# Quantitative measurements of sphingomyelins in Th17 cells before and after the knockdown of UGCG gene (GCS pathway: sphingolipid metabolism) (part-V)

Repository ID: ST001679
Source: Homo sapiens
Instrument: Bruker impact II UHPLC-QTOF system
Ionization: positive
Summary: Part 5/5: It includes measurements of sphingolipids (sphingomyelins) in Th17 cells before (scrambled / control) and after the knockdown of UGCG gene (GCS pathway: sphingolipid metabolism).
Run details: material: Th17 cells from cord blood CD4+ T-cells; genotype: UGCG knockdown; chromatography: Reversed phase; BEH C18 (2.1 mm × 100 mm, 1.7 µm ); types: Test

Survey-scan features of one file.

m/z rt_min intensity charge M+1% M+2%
788.666 6.89 8.0e2 - - -
528.406 6.89 7.4e2 - - -
609.469 6.90 1.0e3 - - -
289.254 6.90 8.5e2 - - -
551.499 6.90 4.5e3 - - -
774.633 6.90 4.3e3 1 50 -
798.595 6.90 1.3e3 - - -
742.615 6.90 1.3e3 1 52 -
609.378 6.90 7.8e2 - - -
745.536 6.90 7.6e2 - - -
418.046 6.90 7.0e2 - - -
603.520 6.91 5.1e3 1 44 15
659.497 6.91 4.0e3 1 56 25
719.519 6.91 3.5e3 1 44 -
799.663 6.91 2.9e3 1 64 -
643.522 6.91 2.3e3 1 48 -
1040.323 6.91 1.6e3 1 81 98
698.588 6.91 1.3e3 1 66 -
240.965 6.91 6.8e2 - - -
638.568 6.92 2.4e3 1 53 25
646.593 6.92 2.1e3 - - -
339.285 6.92 1.2e3 - - -
623.615 6.92 1.0e3 - - -
685.532 6.92 8.8e2 - - -
786.567 6.92 8.4e2 - - -
293.015 6.92 7.6e2 - - -
627.483 6.92 7.5e2 - - -
786.304 6.92 7.0e2 - - -
675.492 6.93 4.4e3 1 48 21
690.599 6.93 1.1e3 - - -
239.887 6.93 8.9e2 - - -
352.243 6.93 8.9e2 - - -
528.170 6.93 8.2e2 - - -
530.168 6.93 7.8e2 - - -
280.160 6.93 7.5e2 - - -
612.552 6.94 4.8e3 1 41 11
577.515 6.94 1.7e3 - - -
595.525 6.94 7.1e2 - - -
549.483 6.94 7.1e2 - - -
399.322 6.95 2.7e3 1 30 -
701.508 6.95 2.4e3 - - -
654.562 6.95 2.3e3 - - -
657.447 6.95 8.7e2 - - -
303.287 6.95 7.6e2 - - -
680.577 6.95 1.3e3 - - -
770.598 6.95 9.9e2 - - -
860.320 6.96 3.4e3 1 69 57
586.536 6.96 3.2e3 - - -
552.502 6.96 2.0e3 - - -
313.271 6.96 2.0e3 - - -
667.502 6.96 1.9e3 1 40 -
756.586 6.96 1.9e3 1 60 -
655.564 6.96 1.9e3 1 47 -
756.629 6.96 1.6e3 - - -
829.445 6.96 1.6e3 - - -
831.688 6.96 1.3e3 - - -
619.445 6.96 1.3e3 - - -
695.553 6.96 1.1e3 - - -
703.507 6.96 8.6e2 - - -
783.629 6.96 7.0e2 - - -
228.266 6.96 7.0e2 - - -
752.514 6.96 6.9e2 - - -
707.595 6.96 6.9e2 - - -
1054.637 6.97 3.2e3 1 65 71
831.350 6.97 2.7e3 1 44 38
951.478 6.97 2.1e3 1 63 109
829.351 6.97 2.0e3 1 51 -
831.453 6.97 1.7e3 1 56 -
793.337 6.97 1.6e3 1 37 55
752.552 6.97 1.4e3 - - -
1118.559 6.97 1.1e3 1 55 -
797.440 6.97 1.1e3 - - -
865.325 6.97 9.6e2 - - -
833.462 6.97 9.5e2 - - -
798.448 6.97 9.0e2 - - -
893.476 6.97 7.2e2 1 85 -
711.529 6.97 6.8e2 - - -
832.407 6.98 3.5e3 1 63 66
842.658 6.98 2.5e3 1 60 -
866.521 6.98 1.8e3 1 56 71
782.463 6.98 1.6e3 1 64 49
830.449 6.98 1.6e3 - - -
777.363 6.98 1.3e3 - - -
702.513 6.98 1.2e3 - - -
833.320 6.98 1.1e3 - - -
868.674 6.98 9.3e2 1 70 -
1116.558 6.98 8.7e2 - - -
751.628 6.98 8.6e2 - - -
712.604 6.98 7.8e2 - - -
777.413 6.99 1.8e3 1 64 67
933.468 6.99 1.7e3 1 60 59
937.464 6.99 1.3e3 1 68 -
805.445 6.99 9.1e2 - - -
919.453 6.99 7.6e2 1 77 95
681.581 6.99 7.0e2 - - -
840.477 6.99 6.8e2 - - -
832.692 6.99 6.8e2 - - -
972.727 7.00 1.5e3 1 67 -
444.329 7.00 7.1e2 - - -
795.630 7.00 6.9e2 - - -
591.473 7.01 4.6e3 1 48 -
731.601 7.01 3.1e3 - - -
782.598 7.01 8.3e2 - - -
311.887 7.01 7.5e2 - - -
685.514 7.01 9.5e2 - - -
704.510 7.01 8.2e2 - - -
727.524 7.02 1.7e3 1 52 -
659.510 7.02 1.0e3 - - -
664.582 7.02 9.6e2 - - -
595.443 7.02 8.5e2 - - -
706.589 7.03 1.5e3 - - -
610.449 7.03 7.1e2 - - -
425.396 7.04 1.2e3 - - -
747.550 7.05 2.2e3 1 65 -
966.218 7.05 1.4e3 - - -
362.924 7.05 8.1e2 - - -
602.568 7.06 2.6e3 1 45 -
589.400 7.06 1.7e3 - - -
967.221 7.06 1.5e3 1 91 63
726.620 7.06 1.4e3 - - -
633.502 7.06 1.2e3 1 45 -
591.402 7.06 9.6e2 - - -
873.262 7.06 3.8e3 1 81 78
628.596 7.06 1.2e3 - - -
777.574 7.06 7.9e2 - - -
621.481 7.07 8.0e2 - - -
839.694 7.08 3.0e3 1 67 -
706.575 7.08 2.1e3 1 57 -
668.591 7.08 1.0e3 1 62 -
797.623 7.09 9.4e2 - - -
816.295 7.09 9.2e2 - - -
485.299 7.09 7.1e2 - - -
787.581 7.10 1.5e3 - - -
520.505 7.10 1.3e3 - - -
851.635 7.10 1.3e3 1 49 -
779.556 7.10 1.2e3 - - -
398.338 7.10 1.1e3 - - -
582.426 7.10 9.8e2 1 49 66
903.647 7.10 7.1e2 - - -
623.454 7.11 4.7e3 1 46 47
637.492 7.11 3.0e3 1 40 -
529.458 7.11 1.2e3 - - -
875.599 7.11 9.1e2 1 64 -
663.491 7.11 8.5e2 - - -
595.385 7.11 6.9e2 - - -
740.635 7.11 1.3e3 1 59 -
599.536 7.11 1.1e3 - - -
771.605 7.11 7.4e2 - - -
761.568 7.12 3.4e3 - - -
745.590 7.12 1.3e3 1 69 -
776.667 7.12 1.1e3 - - -
616.561 7.12 8.8e2 - - -
664.620 7.12 8.6e2 - - -
647.411 7.12 7.1e2 - - -
792.666 7.13 2.5e3 1 50 -
775.598 7.13 1.1e3 - - -
681.515 7.13 9.7e2 - - -
609.589 7.13 7.9e2 - - -
774.597 7.14 1.4e3 - - -
1115.343 7.14 1.1e3 1 72 55
832.660 7.14 9.6e2 - - -
1114.344 7.14 9.3e2 - - -
576.568 7.14 7.1e2 - - -
609.459 7.15 2.2e3 1 40 -
775.663 7.15 1.7e3 - - -
605.486 7.15 1.1e3 - - -
439.379 7.15 6.9e2 - - -
717.517 7.16 1.8e3 1 60 -
790.555 7.16 1.5e3 1 68 -
805.572 7.16 9.6e2 - - -
371.239 7.16 8.0e2 - - -
621.461 7.17 2.9e3 1 46 -
701.547 7.17 8.2e2 - - -
849.587 7.17 7.3e2 - - -
825.618 7.17 1.2e3 - - -
877.634 7.17 9.0e2 1 77 -
749.583 7.17 7.9e2 - - -
809.646 7.18 5.0e3 1 56 21
637.619 7.18 1.9e3 1 55 -
385.332 7.18 1.8e3 2 58 -
676.578 7.18 1.0e3 - - -
767.653 7.18 9.3e2 - - -
790.587 7.18 8.0e2 - - -
547.400 7.18 7.1e2 - - -
784.661 7.19 2.0e3 1 57 -
659.602 7.19 1.9e3 1 58 -
806.644 7.19 7.8e2 - - -
811.556 7.19 7.2e2 - - -
792.565 7.19 7.1e2 - - -
675.576 7.20 1.2e3 - - -
775.580 7.20 1.1e3 - - -
721.552 7.20 1.0e3 - - -
669.481 7.20 8.6e2 - - -
766.651 7.21 1.5e3 - - -
579.477 7.21 6.9e2 - - -
593.446 7.22 1.6e3 1 42 -
776.575 7.22 1.1e3 - - -
558.542 7.22 9.9e2 - - -
802.664 7.22 8.3e2 - - -
563.499 7.22 7.8e2 - - -
